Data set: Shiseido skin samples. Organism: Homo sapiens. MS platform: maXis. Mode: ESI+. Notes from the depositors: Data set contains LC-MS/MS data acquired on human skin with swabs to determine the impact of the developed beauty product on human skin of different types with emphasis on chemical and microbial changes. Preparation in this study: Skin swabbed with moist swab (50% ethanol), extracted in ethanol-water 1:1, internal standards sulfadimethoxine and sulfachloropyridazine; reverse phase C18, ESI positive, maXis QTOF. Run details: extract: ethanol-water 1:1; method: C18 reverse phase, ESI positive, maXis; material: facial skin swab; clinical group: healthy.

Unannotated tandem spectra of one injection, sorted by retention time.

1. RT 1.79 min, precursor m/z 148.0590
Mass | Height
139.0508 | 100
148.0596 | 18
126.0409 | 16
128.9685 | 16
130.0137 | 10
84.9607 | 9
95.0247 | 8
87.0466 | 7

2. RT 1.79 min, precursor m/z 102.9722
Mass | Height
84.9596 | 100
97.0295 | 59
88.0231 | 42
91.0301 | 21
78.9817 | 18
79.0205 | 17
94.9911 | 5

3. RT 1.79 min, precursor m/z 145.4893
Mass | Height
142.9852 | 100
124.9776 | 60
133.9798 | 56
135.9737 | 46
125.0377 | 42
143.9891 | 36
127.0024 | 36
96.9913 | 34
125.9734 | 33
84.9601 | 32
104.0090 | 28
99.0037 | 22

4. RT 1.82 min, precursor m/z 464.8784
Mass | Height
428.8514 | 100
446.8557 | 92
332.8654 | 65
392.8242 | 61
464.8770 | 59
314.8578 | 40
435.4764 | 38
331.3442 | 36
410.8408 | 32
459.3559 | 32
452.1441 | 30
338.8796 | 29
278.0851 | 29
392.8790 | 29
344.3503 | 25
385.4245 | 25
416.8358 | 25
460.1829 | 24

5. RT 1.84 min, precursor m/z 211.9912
Mass | Height
195.1243 | 100
146.0387 | 45
149.0585 | 40
120.9821 | 33
200.9479 | 33
192.9526 | 23
194.9915 | 20
176.9257 | 19

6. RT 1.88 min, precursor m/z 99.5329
Mass | Height
79.0175 | 100
97.0291 | 92
88.0294 | 45

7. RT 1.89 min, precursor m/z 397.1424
Mass | Height
351.1315 | 100
307.1104 | 20
352.1344 | 13
219.0587 | 11
308.1141 | 10
263.0785 | 8
300.8942 | 7
302.9048 | 6
346.4002 | 5
389.9282 | 5
269.0543 | 5
299.8986 | 5
193.0358 | 5
327.8846 | 4
333.1278 | 4
359.2025 | 4
388.0063 | 4
338.8925 | 4

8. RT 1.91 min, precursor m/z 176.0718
Mass | Height
176.0708 | 100
154.0565 | 46
156.9757 | 18
132.0437 | 15
158.9669 | 9
125.0038 | 9
158.0021 | 8
134.9869 | 6
117.0518 | 6
140.9561 | 6
159.0073 | 4
169.0390 | 4

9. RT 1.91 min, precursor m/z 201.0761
Mass | Height
184.9688 | 100
176.9860 | 37
163.9629 | 26
194.9847 | 19
177.9933 | 16
166.9590 | 15
193.0654 | 15
131.9769 | 14
165.0539 | 13
182.9823 | 13

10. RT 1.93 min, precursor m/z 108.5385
Mass | Height
98.5115 | 100
89.9619 | 60
79.0190 | 52

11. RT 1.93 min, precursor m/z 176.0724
Mass | Height
176.0698 | 100
154.0584 | 9
172.9689 | 5
140.9630 | 4
145.0189 | 4
165.0392 | 3
132.0430 | 3
156.9922 | 3
138.9632 | 2
106.9964 | 2
153.0011 | 2
119.0376 | 2
145.0533 | 2
134.0188 | 2
156.9733 | 2
158.9688 | 1
116.9763 | 1
156.9190 | 1

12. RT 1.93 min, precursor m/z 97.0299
Mass | Height
78.9988 | 100
79.0915 | 17
89.3056 | 12

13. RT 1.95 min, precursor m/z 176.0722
Mass | Height
176.0696 | 100
154.0581 | 32
132.0432 | 10
158.9730 | 8
145.0181 | 6
101.0217 | 5
115.9651 | 5
156.9724 | 5
167.0248 | 5
140.9594 | 4
100.9935 | 4
104.0350 | 4
146.0576 | 4
161.0108 | 4
163.0248 | 4
137.0090 | 4
119.0384 | 3
138.9639 | 3

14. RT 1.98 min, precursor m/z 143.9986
Mass | Height
84.9610 | 100
143.9951 | 63
97.1029 | 44
120.9887 | 37
125.9929 | 34
133.9746 | 28
102.9739 | 26
121.9542 | 25
122.0210 | 23
117.9661 | 20
115.9707 | 15
124.9735 | 12

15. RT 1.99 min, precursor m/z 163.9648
Mass | Height
133.9782 | 100
144.9917 | 44
154.1174 | 33

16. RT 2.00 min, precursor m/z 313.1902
Mass | Height
133.0898 | 100
101.0605 | 96
145.0843 | 85
207.1220 | 70
294.9143 | 58
276.9105 | 51
151.0954 | 45
264.0729 | 33
197.1344 | 29
229.1097 | 27
270.9165 | 26
295.1871 | 26
189.1127 | 24
225.1326 | 23
215.1223 | 22
224.9046 | 21
258.8943 | 20
300.9096 | 19

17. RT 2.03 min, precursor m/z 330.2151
Mass | Height
313.1858 | 100
312.9318 | 75
294.9182 | 29
258.8969 | 24
276.9090 | 23
177.1116 | 20
299.8938 | 18
314.1931 | 17
246.0772 | 16
231.1222 | 14
260.9169 | 13
243.8652 | 13
301.1220 | 12
101.0593 | 12
303.1781 | 11
317.9511 | 11
145.0877 | 11
313.9470 | 10

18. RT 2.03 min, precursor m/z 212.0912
Mass | Height
212.0927 | 100
195.1315 | 43
191.0764 | 30
174.0264 | 19
172.9772 | 14
179.0740 | 14
170.9734 | 14
111.0726 | 13
206.9882 | 12
123.0405 | 10
188.9732 | 10
192.9529 | 10
194.9069 | 10
176.9323 | 8
201.9665 | 8
207.1640 | 5

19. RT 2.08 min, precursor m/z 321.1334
Mass | Height
321.1311 | 100
136.0770 | 15
319.1378 | 7
251.0807 | 4
304.1528 | 3
234.9251 | 2
233.0697 | 2
223.9317 | 2
95.0846 | 2
310.9135 | 2
218.8935 | 2
205.1022 | 2
119.0486 | 2
158.1166 | 2
224.9322 | 2
193.0663 | 2
205.9159 | 2
274.8868 | 2

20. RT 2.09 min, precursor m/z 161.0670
Mass | Height
161.0658 | 100
139.0512 | 15
148.0585 | 4
126.0478 | 3
143.9984 | 3
117.0395 | 2
100.9931 | 2
84.9615 | 1
137.0123 | 1
145.0194 | 1
143.0713 | 1
119.0274 | 1
120.9797 | 1
119.0061 | 1
104.0331 | 1
138.0467 | 1

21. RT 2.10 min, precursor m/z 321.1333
Mass | Height
321.1310 | 100
158.1194 | 6
319.1422 | 4
136.0795 | 4
251.0834 | 4
137.0790 | 3
121.0622 | 3
277.0987 | 2
226.9231 | 2
223.9043 | 2
161.0719 | 2
254.8868 | 2
187.0303 | 2
223.9536 | 2
95.0840 | 2
295.1107 | 2
214.8561 | 2
223.9304 | 2

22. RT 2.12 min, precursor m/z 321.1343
Mass | Height
321.1310 | 100
136.0770 | 8
319.1367 | 4
277.0954 | 4
215.0541 | 2
121.0659 | 2
122.0589 | 2
93.0724 | 2
261.9105 | 2
123.0780 | 2
233.1380 | 2
295.1179 | 1
214.9263 | 1
233.9334 | 1
282.9074 | 1
205.9145 | 1
265.8794 | 1
269.1228 | 1

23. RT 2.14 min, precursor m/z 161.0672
Mass | Height
161.0652 | 100
139.0513 | 14
148.0578 | 10
126.0440 | 7
143.9955 | 4
125.9861 | 2
100.9916 | 1
119.0025 | 1
145.0194 | 1
102.9729 | 1
155.0220 | 1
131.9878 | 1
113.0382 | 1
95.0267 | 1
98.9774 | 1
84.9597 | 1
141.9704 | 1
124.9940 | 1

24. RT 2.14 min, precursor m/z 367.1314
Mass | Height
321.1225 | 100
277.0966 | 19
251.0814 | 13
322.1263 | 13
233.0696 | 10
207.0542 | 7
189.0450 | 7

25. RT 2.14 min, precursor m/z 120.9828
Mass | Height
84.9601 | 100
102.9705 | 48
120.9814 | 31
85.9628 | 4
102.0154 | 4
103.9748 | 3

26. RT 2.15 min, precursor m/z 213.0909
Mass | Height
213.0900 | 100
182.0730 | 23
195.1237 | 17
124.9739 | 15
160.0567 | 14
145.0509 | 13
175.0266 | 9
143.9928 | 8
203.0056 | 8
191.9415 | 7
169.0611 | 7
134.9385 | 7
207.0486 | 7
175.9695 | 7
191.0708 | 7
202.9641 | 6
170.9666 | 5
147.0456 | 5

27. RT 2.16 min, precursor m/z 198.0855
Mass | Height
198.0839 | 100
176.0703 | 32
154.0573 | 19
174.9825 | 9
170.9637 | 6
173.9441 | 6
178.0694 | 4
132.0443 | 4
194.0701 | 4
175.9553 | 4
156.9523 | 3
106.9908 | 3
175.9722 | 3
145.0211 | 3
163.0295 | 2
194.9890 | 2
138.9627 | 1
164.8837 | 1

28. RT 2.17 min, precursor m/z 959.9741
Mass | Height
959.9619 | 100
825.6477 | 15
850.8140 | 13
668.6838 | 13
453.2324 | 13
295.8762 | 11
950.5299 | 10
745.2015 | 10
735.1115 | 9
404.1080 | 8
844.1860 | 8
648.2201 | 7
751.3182 | 6
916.6189 | 6
926.6495 | 6
815.2294 | 4
666.1444 | 4
511.9376 | 4

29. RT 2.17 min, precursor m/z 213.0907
Mass | Height
213.0923 | 100
183.0706 | 33
172.9724 | 28
160.0569 | 25
138.0448 | 18
145.0514 | 18
136.9441 | 15
182.0688 | 14
175.9349 | 12
202.9508 | 11
134.9387 | 10
193.9775 | 7
195.1212 | 7
183.0351 | 4

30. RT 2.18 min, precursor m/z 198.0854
Mass | Height
198.0831 | 100
176.0707 | 15
154.0560 | 13
139.0524 | 3
145.0515 | 2
174.9735 | 2
175.9629 | 2
155.0534 | 2
184.9615 | 2
187.9649 | 2
141.0500 | 1
193.0373 | 1
179.9918 | 1
187.0322 | 1
180.9881 | 1
189.0435 | 1
180.9491 | 1
84.9609 | 1

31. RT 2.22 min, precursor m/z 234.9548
Mass | Height
234.9534 | 100
219.0541 | 26
193.9475 | 21
198.9315 | 17
217.9377 | 14
184.9474 | 13
202.9557 | 12
154.0570 | 12
209.0726 | 11
166.9275 | 10
211.9513 | 10
216.9955 | 9
189.0383 | 9
191.0824 | 9
199.9346 | 8
207.0509 | 8
207.0239 | 6
209.9473 | 4

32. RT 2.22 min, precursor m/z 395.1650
Mass | Height
395.1614 | 100
263.0841 | 16
307.1127 | 15
368.8801 | 14
175.0253 | 11
367.9701 | 11
321.8378 | 10
324.8822 | 10
368.1486 | 10
237.0662 | 9
360.2228 | 9
387.8521 | 8
376.8940 | 7
310.8986 | 7
359.2150 | 7
356.8870 | 7
292.8979 | 6
372.2096 | 6

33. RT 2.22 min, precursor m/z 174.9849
Mass | Height
174.9829 | 100
156.9611 | 17
143.9874 | 14
157.9667 | 12
156.9862 | 4
164.0105 | 4
138.9671 | 4
153.9756 | 3
97.0286 | 2

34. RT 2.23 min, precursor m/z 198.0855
Mass | Height
198.0841 | 100
154.0585 | 14
176.0708 | 12
176.9828 | 5
145.0539 | 5
175.0276 | 4
189.0337 | 4
137.0915 | 3
167.1085 | 3
139.0537 | 3
95.0883 | 3
110.0347 | 2
155.9498 | 2
161.9776 | 2
191.9544 | 2
181.0397 | 2
193.0347 | 1
157.9992 | 1

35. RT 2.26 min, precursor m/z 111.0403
Mass | Height
97.0305 | 100
88.0258 | 41
87.0085 | 32
92.9430 | 29
98.9395 | 14

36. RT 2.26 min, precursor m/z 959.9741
Mass | Height
959.9666 | 100
252.9445 | 17
828.1557 | 16
894.9363 | 16
385.4550 | 13
502.7444 | 13
783.7473 | 11
876.5173 | 11
854.6285 | 9
957.9843 | 9
749.4308 | 9
709.0662 | 8
672.2030 | 7
958.0631 | 6
952.4477 | 4
858.6061 | 3

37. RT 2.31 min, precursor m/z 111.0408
Mass | Height
88.0226 | 100
97.0301 | 52
96.0086 | 43
87.0025 | 32
111.0430 | 26
92.9430 | 24

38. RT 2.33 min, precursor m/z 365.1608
Mass | Height
365.1573 | 100
363.1678 | 23
305.1569 | 9
336.8881 | 5
80.0276 | 3
211.0960 | 3
251.8502 | 3
327.8888 | 2
325.0843 | 2
298.8841 | 2
151.0944 | 2
195.1188 | 2
287.8516 | 2
193.9507 | 2
340.9050 | 2
256.9001 | 2
323.1163 | 2
277.0939 | 2

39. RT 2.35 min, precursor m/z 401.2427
Mass | Height
401.2389 | 100
133.0853 | 28
145.0841 | 14
189.1116 | 10
207.1223 | 8
177.1135 | 8
339.3888 | 7
195.1194 | 7
357.2084 | 7
281.9982 | 6
178.1156 | 6
89.0602 | 5
175.0944 | 5
135.0910 | 4
365.2119 | 4
224.1682 | 4
222.1861 | 4
306.3441 | 4

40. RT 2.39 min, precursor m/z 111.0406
Mass | Height
99.5340 | 100
90.5246 | 94

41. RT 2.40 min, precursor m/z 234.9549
Mass | Height
198.9304 | 100
216.9404 | 70
219.0532 | 37
202.9570 | 30
181.0359 | 29
225.0610 | 22
184.9469 | 21
176.9293 | 18
199.9366 | 17
187.0279 | 16
175.9388 | 15
213.0097 | 14
139.0387 | 13
189.0388 | 13
229.1177 | 8

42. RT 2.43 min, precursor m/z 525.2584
Mass | Height
525.2520 | 100
409.1777 | 22
431.1617 | 18
496.3149 | 9
287.8614 | 9
426.4084 | 9
432.1607 | 9
242.1484 | 9
473.4795 | 9
280.9287 | 8
506.8188 | 8
167.0930 | 8
514.7626 | 8
368.7461 | 8
425.7731 | 8
230.0925 | 7
255.0585 | 7
427.8398 | 7

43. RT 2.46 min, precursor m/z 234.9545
Mass | Height
234.9541 | 100
198.9255 | 14
219.0512 | 11
216.9389 | 10
223.9515 | 10
150.0355 | 8
189.1003 | 8
222.9509 | 7
166.9348 | 7
181.1099 | 7
209.9466 | 7
218.9502 | 6
218.0262 | 6
219.0253 | 5
157.0755 | 5
215.9565 | 5
215.0366 | 5
193.0622 | 5

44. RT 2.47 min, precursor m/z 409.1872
Mass | Height
409.1838 | 100
407.1887 | 12
406.9095 | 2
349.1931 | 2
362.8699 | 2
323.8618 | 2
352.8677 | 2
359.8698 | 1
309.0501 | 1
386.9453 | 1
398.6953 | 1
327.3211 | 1
361.3945 | 1
187.9009 | 1
398.4055 | 1
226.1540 | 1
388.8952 | 1
201.0795 | 1

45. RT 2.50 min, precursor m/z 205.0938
Mass | Height
161.0661 | 100
170.9610 | 66
203.0912 | 33
194.9079 | 28
177.0221 | 26
186.9349 | 25
143.9971 | 19
185.9680 | 19
189.1928 | 6

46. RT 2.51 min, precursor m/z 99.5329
Mass | Height
88.0250 | 100
97.0293 | 87
79.0215 | 50
80.9946 | 31
89.0230 | 31

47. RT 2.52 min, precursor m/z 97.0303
Mass | Height
78.9917 | 100

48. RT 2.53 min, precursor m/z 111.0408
Mass | Height
88.0232 | 100
97.0297 | 49
98.0330 | 45
100.0328 | 45
74.9772 | 40
109.0323 | 36
98.8567 | 10
87.0020 | 10

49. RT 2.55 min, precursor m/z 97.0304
Mass | Height
78.9970 | 100

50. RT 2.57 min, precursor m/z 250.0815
Mass | Height
250.0784 | 100
193.0596 | 43
184.0574 | 25
231.0231 | 19
232.9274 | 18
230.9305 | 14
154.0480 | 14
156.0742 | 13
201.0049 | 13
133.0501 | 12
204.9149 | 11
108.0775 | 11
85.0295 | 11
185.0420 | 11
168.0236 | 11
222.9480 | 11
203.0399 | 10
87.0470 | 10

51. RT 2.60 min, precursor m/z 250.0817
Mass | Height
191.9435 | 100
240.9369 | 89
191.1003 | 78
237.0450 | 70
212.9185 | 68
221.9168 | 68
176.9006 | 66
232.9928 | 62
167.1130 | 61
240.9655 | 58
158.9325 | 55
172.9718 | 53
222.9466 | 52
192.9584 | 52
185.9076 | 50
215.9194 | 50
222.0197 | 50
170.9631 | 46

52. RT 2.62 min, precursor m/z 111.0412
Mass | Height
100.0320 | 100
92.9721 | 38
90.9939 | 35

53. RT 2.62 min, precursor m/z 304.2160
Mass | Height
304.2117 | 100
215.1267 | 54
216.1316 | 11
125.0955 | 2

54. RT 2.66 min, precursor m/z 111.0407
Mass | Height
79.0183 | 100
97.0279 | 78
88.0245 | 35
87.0041 | 23
91.0246 | 21
99.0121 | 19
90.9286 | 17
100.0178 | 13
92.9918 | 6

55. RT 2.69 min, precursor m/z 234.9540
Mass | Height
234.9548 | 100
216.9400 | 20
198.9308 | 17
189.0437 | 11
205.9391 | 11
219.0542 | 10
204.9146 | 9
221.9518 | 9
211.9525 | 9
217.0728 | 9
197.9452 | 8
200.9263 | 8
145.0190 | 7
221.9167 | 7
191.0210 | 7
209.0867 | 6
191.0566 | 6
212.9311 | 5

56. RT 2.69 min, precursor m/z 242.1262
Mass | Height
133.0930 | 100
217.0949 | 85
193.0680 | 66
202.9535 | 63
97.0984 | 58
132.0572 | 55
193.9455 | 47
173.0621 | 46
231.9272 | 43
189.9735 | 42
231.9790 | 42
161.0636 | 41
203.9164 | 41
239.0427 | 40
194.9081 | 39
217.9889 | 37
201.9436 | 29
164.1121 | 11

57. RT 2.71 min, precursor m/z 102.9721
Mass | Height
84.9616 | 100
93.1345 | 10
92.0186 | 6

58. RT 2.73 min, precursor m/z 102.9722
Mass | Height
84.9611 | 100
88.0248 | 66
79.0203 | 29
102.9717 | 22

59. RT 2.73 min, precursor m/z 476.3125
Mass | Height
459.2842 | 100
476.3088 | 69
352.8684 | 53
446.8531 | 41
196.9192 | 40
411.8239 | 39
452.8210 | 39
159.0782 | 38
474.2317 | 37
304.3394 | 34
388.8861 | 34
133.0816 | 33
283.0506 | 33
390.2081 | 33
189.0428 | 32
421.8291 | 32
216.1191 | 32
260.1302 | 30

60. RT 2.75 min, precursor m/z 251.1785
Mass | Height
251.1762 | 100
234.9530 | 58
216.9399 | 11
130.0850 | 8
86.0967 | 7
198.9303 | 6
232.9284 | 5
120.0813 | 3
214.9155 | 3
122.0959 | 3
148.0782 | 3
228.9655 | 2
194.9185 | 2
203.9917 | 2
164.1099 | 2
233.9628 | 2
231.0277 | 2
223.0730 | 2

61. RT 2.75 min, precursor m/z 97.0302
Mass | Height
78.9958 | 100

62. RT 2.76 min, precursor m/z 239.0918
Mass | Height
239.0897 | 100
195.1232 | 69
177.1148 | 40
221.0449 | 38
133.0905 | 34
156.0136 | 33
221.0689 | 32
211.0607 | 30
222.0483 | 29
203.0299 | 24
192.1048 | 17
174.2155 | 12
175.1155 | 11
200.9561 | 6

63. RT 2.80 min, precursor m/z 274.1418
Mass | Height
257.0432 | 100
234.9490 | 99
231.9212 | 91
254.9033 | 86
145.0618 | 80
252.9176 | 76
198.9289 | 69
199.0948 | 66
254.9627 | 62
232.9328 | 56
236.9521 | 56
257.9703 | 56
204.1396 | 55
216.9403 | 55
239.1427 | 54
255.0683 | 50
268.9382 | 50
251.9322 | 49

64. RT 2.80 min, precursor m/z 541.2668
Mass | Height
541.2641 | 100
539.2664 | 57
481.2539 | 10
482.2683 | 9
313.8286 | 8
392.8261 | 6
373.7745 | 6
387.8524 | 6
407.8622 | 5
475.3289 | 5
473.9117 | 5
461.3884 | 5
322.8814 | 5
368.8670 | 5
412.0967 | 4
503.9194 | 4
330.9735 | 4
366.8501 | 4

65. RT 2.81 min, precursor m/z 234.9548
Mass | Height
234.9514 | 100
216.9439 | 31
198.9259 | 18
213.9189 | 16
113.0629 | 16
169.0580 | 15
219.0014 | 15
209.0759 | 13
216.9967 | 10
193.0824 | 7
193.9370 | 7
211.0393 | 6
217.9342 | 6
196.2407 | 4
111.0119 | 3
212.0610 | 3
218.0805 | 2

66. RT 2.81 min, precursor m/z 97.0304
Mass | Height
78.9970 | 100

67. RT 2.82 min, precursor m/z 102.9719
Mass | Height
84.9604 | 100
88.0235 | 60
94.9907 | 52
79.0172 | 17

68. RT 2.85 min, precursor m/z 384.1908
Mass | Height
384.1901 | 100
382.1778 | 17
273.1405 | 12
365.1744 | 10
317.8781 | 8
320.8992 | 8
329.8761 | 8
381.6957 | 8
281.0074 | 8
193.0905 | 7
349.9664 | 7
290.8578 | 7
374.0285 | 7
173.0528 | 7
189.0421 | 6
209.0748 | 6
208.9959 | 6
157.0946 | 6

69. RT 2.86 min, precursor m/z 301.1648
Mass | Height
181.0529 | 100
291.0955 | 96
281.0966 | 72
237.9378 | 65
193.9486 | 57
251.9201 | 57
299.1979 | 50
236.9064 | 48
200.0312 | 48
204.1334 | 48
276.9336 | 47
252.9009 | 46
220.0114 | 43
235.0903 | 42
246.8972 | 42
283.1759 | 41
220.9170 | 40
269.9241 | 39

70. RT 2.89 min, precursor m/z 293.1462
Mass | Height
293.1443 | 100
277.0943 | 16
233.0721 | 10
249.1187 | 10
133.0863 | 6
271.1284 | 6
144.0755 | 6
207.0537 | 5
275.9019 | 5
227.1032 | 5
271.9487 | 4
91.0540 | 4
251.0772 | 4
177.0475 | 4
263.1287 | 4
161.0603 | 3
174.0713 | 3
289.0806 | 3

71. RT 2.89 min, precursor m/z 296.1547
Mass | Height
230.0744 | 100
268.9105 | 72
189.0430 | 66
215.0651 | 63
273.1386 | 62
181.0542 | 53
294.1481 | 53
241.9032 | 49
202.1070 | 46
224.9814 | 46
148.9935 | 45
279.1149 | 42
209.0638 | 41
259.9697 | 35
267.0417 | 35
276.9318 | 34
255.0175 | 28
235.0883 | 25

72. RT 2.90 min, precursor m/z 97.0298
Mass | Height
87.0037 | 100
78.9975 | 38

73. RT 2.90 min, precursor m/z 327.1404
Mass | Height
304.1343 | 100
271.0111 | 33
245.9117 | 29
308.9047 | 28
251.0797 | 27
229.9190 | 27
233.8956 | 27
163.0208 | 25
290.9008 | 24
278.9058 | 24
317.7968 | 24
237.0242 | 24
254.8705 | 23
185.1624 | 22
212.0913 | 22
233.0823 | 21
291.9347 | 21
159.0477 | 21

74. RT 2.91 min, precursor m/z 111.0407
Mass | Height
88.0229 | 100
79.0176 | 80
100.0326 | 62
87.0028 | 37
97.0311 | 27
99.0141 | 24
106.0341 | 17
97.9895 | 7
